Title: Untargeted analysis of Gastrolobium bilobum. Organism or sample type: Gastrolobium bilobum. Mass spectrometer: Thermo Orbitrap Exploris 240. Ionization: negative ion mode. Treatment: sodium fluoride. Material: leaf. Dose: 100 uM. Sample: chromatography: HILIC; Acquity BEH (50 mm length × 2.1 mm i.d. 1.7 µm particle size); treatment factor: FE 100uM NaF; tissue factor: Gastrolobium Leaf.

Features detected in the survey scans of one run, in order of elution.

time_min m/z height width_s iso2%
1.72 288.0837 1.1e5 1 -
1.72 454.7764 9.8e4 1 -
1.72 242.0782 8.3e4 1 -
1.72 223.7982 6.3e4 1 -
1.72 538.7379 5.1e4 2 -
1.73 286.8536 1.8e5 2 -
1.73 462.1650 1.4e5 1 -
1.73 288.8510 1.2e5 1 -
1.73 448.8311 1.2e5 2 -
1.73 270.8796 1.1e5 4 -
1.74 354.8412 9.5e4 3 -
1.74 442.8126 6.7e4 4 -
1.74 204.0302 5.3e5 1 -
1.74 438.8023 5.3e4 3 -
1.74 203.0224 2.4e5 1 -
1.74 249.0953 1.6e5 1 -
1.74 553.1561 7.8e4 1 -
1.74 227.0594 6.5e4 5 -
1.74 272.0178 5.0e4 1 -
1.74 93.0079 4.8e5 2 -
1.74 100.9336 4.0e5 1 -
1.74 80.9748 3.2e5 3 -
1.74 156.0666 9.3e4 1 -
1.74 323.1185 6.9e4 1 -
1.74 239.0664 6.7e4 1 -
1.74 237.0802 5.8e4 2 -
1.75 144.9235 4.5e5 7 -
1.75 145.9236 5.9e4 2 -
1.75 101.9338 5.0e4 6 -
1.75 279.0834 4.0e5 1 -
1.75 133.0506 3.7e5 1 -
1.75 421.1353 3.2e5 1 -
1.75 143.0462 1.8e5 1 -
1.75 347.0709 1.4e5 1 -
1.75 296.0735 1.3e5 1 -
1.75 218.0306 1.1e5 1 -
1.75 165.0225 1.1e5 2 -
1.75 170.8709 1.0e5 3 -
1.75 385.1354 1.0e5 1 -
1.75 185.0222 8.1e4 4 -
1.75 162.8391 7.4e4 3 -
1.75 319.1334 5.3e4 1 -
1.75 151.0612 4.1e5 1 -
1.75 100.9336 3.9e5 6 -
1.75 243.0623 3.4e5 1 -
1.75 187.0379 3.3e5 1 -
1.75 411.1065 1.5e5 1 -
1.75 265.0542 1.0e5 1 -
1.75 163.0249 5.6e4 6 -
1.75 489.1229 5.5e4 1 -
1.75 375.1297 5.5e4 1 -
1.75 118.9925 2.1e5 3 -
1.75 189.0349 1.0e5 1 -
1.75 160.8421 9.2e4 3 -
1.76 327.1086 1.1e5 1 -
1.76 142.0510 6.6e4 1 -
1.76 180.8997 1.4e5 10 -
1.76 146.0346 5.4e4 10 -
1.76 371.0984 9.5e4 1 -
1.76 93.0079 4.8e5 2 -
1.77 195.0510 1.1e5 5 -
1.77 358.8512 9.9e4 4 -
1.77 348.8959 2.1e5 4 -
1.77 364.8697 2.0e5 4 -
1.77 527.1807 6.3e4 1 -
1.77 293.0781 6.1e4 1 -
1.77 500.8447 5.5e4 3 -
1.77 280.9084 2.9e5 5 -
1.77 341.0878 1.2e5 1 -
1.77 310.1144 1.1e5 1 -
1.77 89.0244 4.8e5 1 -
1.77 91.0100 1.3e5 1 -
1.77 432.8572 1.1e5 3 -
1.77 274.8899 6.9e4 3 -
1.77 235.9261 2.7e5 12 -
1.77 338.8671 7.3e4 4 -
1.77 254.9057 6.9e4 5 -
1.77 91.0239 5.7e4 2 -
1.77 282.9064 5.2e4 3 -
1.78 196.9470 1.6e5 5 -
1.78 426.8387 1.1e5 4 -
1.78 227.0541 6.0e4 3 -
1.78 494.8262 6.2e4 3 -
1.78 89.0244 5.1e5 1 -
1.78 80.9748 3.3e5 1 -
1.78 366.0458 1.2e5 1 -
1.79 434.0330 6.6e4 1 -
1.79 282.0844 6.3e5 1 -
1.79 89.0244 6.1e5 1 -
1.79 350.0720 1.4e5 1 -
1.79 328.0899 1.0e5 1 -
1.79 276.0177 7.7e4 1 -
1.79 318.0609 6.5e4 1 -
1.79 329.0881 6.0e4 1 -
1.79 242.9998 5.2e4 7 -
1.79 187.0976 9.3e4 1 -
1.79 305.0127 8.2e4 1 -
1.79 356.0989 2.0e5 1 -
1.79 325.1077 7.2e4 1 -
1.80 68.9957 1.6e5 3 -
1.80 322.8933 5.5e4 2 -
1.80 182.8967 5.3e4 3 -
1.80 187.0379 2.9e5 1 -
1.80 151.0612 2.8e5 1 -
1.80 160.0615 1.1e5 2 -
1.80 391.1248 9.5e4 1 -
1.80 389.1122 8.8e4 1 -
1.80 210.9833 7.8e4 5 -
1.80 197.0666 3.2e5 1 -
1.80 208.9346 2.0e5 5 -
1.80 194.9058 1.6e5 5 -
1.80 410.8649 1.6e5 9 -
1.80 146.9660 1.4e5 3 -
1.80 189.0350 9.5e4 1 -
1.80 296.9815 8.8e4 9 -
1.80 316.8746 7.4e4 2 -
1.80 177.9032 5.6e4 7 -
1.80 484.8706 5.3e4 4 -
1.80 264.9345 3.3e5 5 -
1.80 342.8773 1.8e5 5 -
1.80 182.9781 5.5e4 7 -
1.81 443.1195 2.1e5 1 -
1.81 416.8831 9.3e4 4 -
1.81 487.1459 6.6e4 1 -
1.81 235.9536 6.1e4 2 -
1.81 196.9944 5.1e4 9 -
1.81 523.1225 3.3e5 1 36
1.81 550.1413 1.1e5 1 -
1.81 384.0724 8.6e4 1 -
1.81 102.9489 5.3e4 7 -
1.81 533.1512 5.7e5 1 -
1.81 119.0350 3.3e5 2 -
1.81 601.1384 1.1e5 1 -
1.81 57.9757 8.0e4 7 -
1.81 134.0472 5.1e4 10 -
1.81 477.1979 5.0e4 1 -
1.82 241.0466 5.4e5 2 -
1.82 503.0787 9.4e4 1 -
1.82 310.1146 8.8e4 1 -
1.82 354.1408 8.7e4 1 -
1.82 210.9314 8.3e4 5 -
1.82 398.1070 6.9e4 1 -
1.82 330.1195 5.0e5 1 -
1.82 435.0908 2.7e5 1 -
1.82 142.9817 2.1e5 6 -
1.82 366.0963 1.8e5 1 -
1.82 376.1249 1.0e5 1 -
1.82 393.1151 9.9e4 1 -
1.82 444.1121 7.3e4 1 -
1.82 451.0649 5.1e4 1 -
1.82 218.9634 5.4e5 8 -
1.82 305.0128 8.9e4 4 -
1.82 227.0545 7.2e4 0 -
1.82 210.9692 7.2e4 3 -
1.82 368.0931 6.7e4 1 -
1.82 172.9579 4.6e5 8 -
1.82 98.9719 2.3e5 8 -
1.82 174.9540 9.9e4 4 -
1.82 513.0334 6.1e4 2 -
1.82 367.9065 5.1e4 1 -
1.83 229.9372 1.2e5 3 -
1.83 233.9300 9.5e4 2 -
1.83 129.0193 1.7e5 2 -
1.83 208.9858 1.2e5 3 -
1.83 176.9493 6.1e4 3 -
1.83 164.0366 5.5e4 1 -
1.83 187.9418 3.1e5 3 -
1.83 232.9319 2.7e5 3 -
1.83 226.9964 2.6e5 3 -
1.83 160.0074 1.1e5 1 -
1.83 481.0965 3.9e5 1 -
1.83 182.0459 2.6e5 1 -
1.83 191.0197 9.5e4 3 -
1.83 497.0704 8.8e4 2 -
1.83 549.0837 7.2e4 1 -
1.83 174.0170 5.9e4 1 -
1.84 188.0564 1.4e5 2 -
1.84 299.0774 5.0e5 1 -
1.84 335.0541 3.6e5 2 31
1.84 367.0641 1.9e5 1 -
1.84 173.0091 1.7e5 4 -
1.84 155.0098 1.4e5 1 -
1.84 362.0730 1.2e5 2 -
1.84 222.0983 7.4e4 1 -
1.84 330.1044 3.9e5 1 -
1.84 289.0598 3.8e5 1 -
1.84 316.0786 2.4e5 1 -
1.84 291.0566 1.3e5 1 -
1.84 268.1038 1.1e5 1 -
1.84 267.1086 1.0e5 1 -
1.84 174.0772 9.7e4 2 -
1.84 258.0750 9.7e4 1 -
1.84 234.8323 9.1e4 16 -
1.84 367.0765 7.6e4 1 -
1.84 254.0154 6.5e4 1 -
1.84 401.1092 6.2e4 1 -
1.85 381.1015 4.6e5 1 -
1.85 355.1035 4.4e5 1 -
1.85 423.0907 9.4e4 1 -
1.85 219.0775 9.1e4 1 -
1.85 173.9575 7.4e4 8 -
1.85 300.0811 7.0e4 2 -
1.85 431.0982 6.9e4 1 -
1.85 335.8911 5.3e4 5 -
1.85 333.0773 9.1e4 1 -
1.85 227.0545 7.4e4 1 -
1.85 341.1090 5.2e5 1 -
1.85 331.0802 2.3e5 1 -
1.85 295.1035 1.5e5 1 -
1.85 397.0755 1.2e5 1 -
1.85 259.0590 1.2e5 1 -
1.85 358.0993 1.1e5 1 -
1.85 220.9597 9.5e4 6 -
1.85 202.0738 7.2e4 5 -
1.85 365.0647 6.0e4 1 -
1.85 325.0930 3.9e5 1 -
1.85 329.0880 3.0e5 1 -
1.85 269.0879 2.9e5 1 -
1.85 375.0934 2.0e5 1 -
1.85 409.0964 1.7e5 1 -
1.85 393.0807 8.7e4 1 -
1.85 126.9050 8.4e4 6 -
1.85 286.9508 6.9e4 3 -
1.86 93.0078 4.8e5 1 -
1.86 219.9629 6.6e4 5 -
1.86 371.0985 5.6e4 2 -
1.86 226.8013 8.3e4 4 -
1.86 463.1092 6.3e4 1 -
1.86 328.9043 5.6e4 1 -
1.86 144.9774 3.2e5 8 -
1.86 146.9660 1.6e5 3 -
1.86 384.8622 8.0e4 3 -
1.86 207.0662 5.0e4 1 -
1.86 451.0470 9.3e4 1 -
1.86 181.0718 6.7e4 1 -
1.86 400.0498 6.2e4 1 -
1.86 200.9529 5.6e4 6 -
1.86 223.9086 5.5e4 7 -
1.87 383.0598 1.9e5 1 -
1.87 197.9632 1.2e5 3 -
1.87 478.8521 6.6e4 4 -
1.87 202.0736 6.3e4 1 -
1.87 227.0590 6.5e4 3 -
1.87 155.8742 2.1e5 4 -
1.87 157.8719 1.2e5 4 -
1.87 232.7638 7.6e4 2 -
1.87 328.0454 5.6e5 1 -
1.87 396.0325 1.3e5 1 -
1.87 238.9317 1.2e5 4 -
1.88 400.9092 2.0e5 5 -
1.88 116.9285 2.0e5 11 -
1.88 208.0616 7.5e4 1 -
1.88 188.9331 7.1e4 4 -
1.88 396.8919 5.0e4 4 -
1.88 224.8035 1.2e5 4 -
1.88 374.9067 5.5e4 6 -
1.88 146.9386 2.2e5 11 -
1.88 327.1297 9.5e4 2 -
1.88 192.9288 7.1e4 4 -
1.88 385.1145 6.8e4 1 -
1.88 138.8602 1.6e5 10 -
1.88 343.0458 1.5e5 3 -
1.88 242.9434 6.2e4 5 -
1.89 394.8907 4.4e5 4 -
1.89 258.9159 3.3e5 5 -
1.89 332.9220 2.7e5 5 -
1.89 254.9603 1.2e5 1 -
1.89 256.9582 1.0e5 1 -
1.89 109.0407 9.1e4 1 -
1.89 157.0619 5.0e5 1 -
1.89 326.9034 4.2e5 5 -
1.89 306.9192 1.2e5 4 -
1.89 530.8659 6.6e4 4 -
1.89 163.9858 9.9e4 2 -
1.89 100.9044 8.0e4 1 -
1.89 193.0387 6.4e4 1 -
1.89 546.8397 5.6e4 2 -
1.89 242.0518 4.7e5 4 -
1.89 212.9792 2.0e5 6 -
1.89 462.8784 1.6e5 4 -
1.89 104.9539 6.5e4 4 -
1.90 143.0350 3.8e5 2 -
1.90 149.0455 2.3e5 2 -
1.90 75.0087 2.2e5 21 -
1.90 299.9192 2.0e5 3 -
1.90 232.9247 1.1e5 1 -
1.90 285.9085 7.0e4 7 -
1.90 111.0088 5.9e4 2 -
1.90 144.8944 5.6e4 2 -
1.90 165.0404 5.4e4 1 -
1.90 147.0299 5.2e4 1 -
1.90 362.9698 5.6e5 8 -
1.90 59.0138 3.2e5 2 -
1.90 367.0648 2.8e5 1 -
1.90 129.9758 2.7e5 4 -
1.90 98.9068 2.6e5 2 -
1.90 131.0350 2.1e5 2 -
1.90 232.9322 2.1e5 2 -
1.90 102.9568 2.0e5 4 -
1.90 99.0088 1.5e5 2 -
1.90 435.0521 1.3e5 1 -
1.90 229.9372 1.2e5 1 -
1.90 142.8967 1.0e5 1 -
1.90 283.1037 8.8e4 1 -
1.90 203.0562 7.4e4 1 -
1.90 349.9948 6.8e4 1 -
1.90 125.0244 5.8e4 1 -
1.90 175.0612 5.7e4 1 -
1.90 405.9817 5.1e4 1 -
1.90 231.9241 5.1e4 1 -
1.90 191.0561 4.8e5 2 -
1.90 133.0506 4.1e5 1 -
1.90 68.9957 2.9e5 2 -
1.90 173.9262 2.4e5 2 -
1.90 191.0197 2.2e5 1 -
1.90 131.0714 2.2e5 1 -
1.90 87.0087 2.2e5 2 -
1.90 491.1408 1.8e5 1 -
1.90 100.9052 1.2e5 1 -
1.90 168.9894 1.0e5 8 -
1.90 145.0507 1.0e5 1 -
1.90 194.9886 9.7e4 6 -
1.90 123.9021 9.2e4 8 -
1.90 275.9942 7.9e4 1 -
1.90 187.8888 6.6e4 2 -
1.90 262.9760 6.1e4 4 -
1.90 160.0615 5.6e5 1 -
1.90 118.9926 4.7e5 8 -
1.90 80.9748 4.6e5 8 -
1.90 193.0718 4.3e5 1 -
1.90 71.0138 4.1e5 2 -
1.90 173.0092 2.1e5 2 -
1.90 129.0194 1.5e5 1 -
1.90 244.9854 1.5e5 12 -
1.90 237.0253 1.3e5 1 -
1.90 190.8883 1.2e5 2 -
1.90 245.0780 1.1e5 1 -
1.90 375.0288 1.1e5 1 -
1.90 144.9919 1.1e5 2 -
1.90 117.0193 9.6e4 1 -
1.90 137.0245 7.7e4 2 -
1.90 202.0738 7.3e4 1 -
1.90 307.0411 7.1e4 1 -
1.90 245.0435 6.7e4 1 -
1.90 443.0156 6.5e4 1 -
1.90 184.8897 6.2e4 2 -
1.90 142.9987 6.0e4 2 -
1.90 174.0773 5.7e4 1 -
1.90 231.9392 5.6e4 2 -
1.90 395.8937 5.2e4 5 -
1.91 119.0349 5.5e5 1 -
1.91 101.0244 4.3e5 2 -
1.91 220.0827 3.6e5 1 -
1.91 219.0147 2.6e5 3 -
1.91 248.0540 2.4e5 1 -
1.91 318.9798 1.8e5 2 -
1.91 316.0415 1.7e5 1 -
1.91 208.0285 1.1e5 1 -
1.91 201.1245 1.0e5 1 -
1.91 384.0287 8.0e4 1 -
1.91 452.0165 7.7e4 1 -
1.91 157.0118 7.3e4 1 -
1.91 180.0668 5.0e4 1 -
1.91 222.0984 2.3e5 1 -
1.91 313.1142 2.0e5 1 -
1.91 344.9791 1.7e5 8 -
1.91 468.8967 1.6e5 5 -
1.91 255.0722 1.4e5 1 -
1.91 268.1038 1.3e5 1 -
1.91 129.9364 1.1e5 2 -
1.91 209.0667 5.5e5 1 -
1.91 536.8838 1.0e5 1 -
1.91 84.9907 6.9e4 1 -
1.91 195.0510 6.9e4 1 -
1.91 188.8876 5.9e4 3 -
1.91 230.9698 1.0e5 1 -
1.91 346.1256 9.3e4 1 -
1.91 227.0531 7.4e4 2 -
1.91 187.0612 6.9e4 1 -
1.91 604.8716 5.8e4 1 -
1.92 664.8723 6.6e4 1 -
1.92 589.9009 6.4e4 2 -
1.92 792.8600 1.9e5 1 -
1.92 622.8913 1.9e5 1 -
1.92 698.8657 6.9e4 1 -
1.92 724.8723 3.5e5 1 -
1.92 690.8784 2.8e5 1 -
1.92 758.8652 2.2e5 1 -
1.92 826.8537 1.6e5 1 -
1.92 860.8472 1.1e5 1 -
1.92 691.3803 9.3e4 1 -
1.92 732.8593 7.1e4 1 -
1.92 894.8422 5.0e4 1 -
1.92 588.8975 6.2e5 2 -
1.92 656.8849 5.1e5 1 -
1.92 725.3737 1.1e5 1 -
1.92 759.3679 6.1e4 1 -
1.92 50.3251 5.1e4 3 -
1.93 740.4126 5.0e4 2 -
1.93 119.0349 4.3e5 1 -
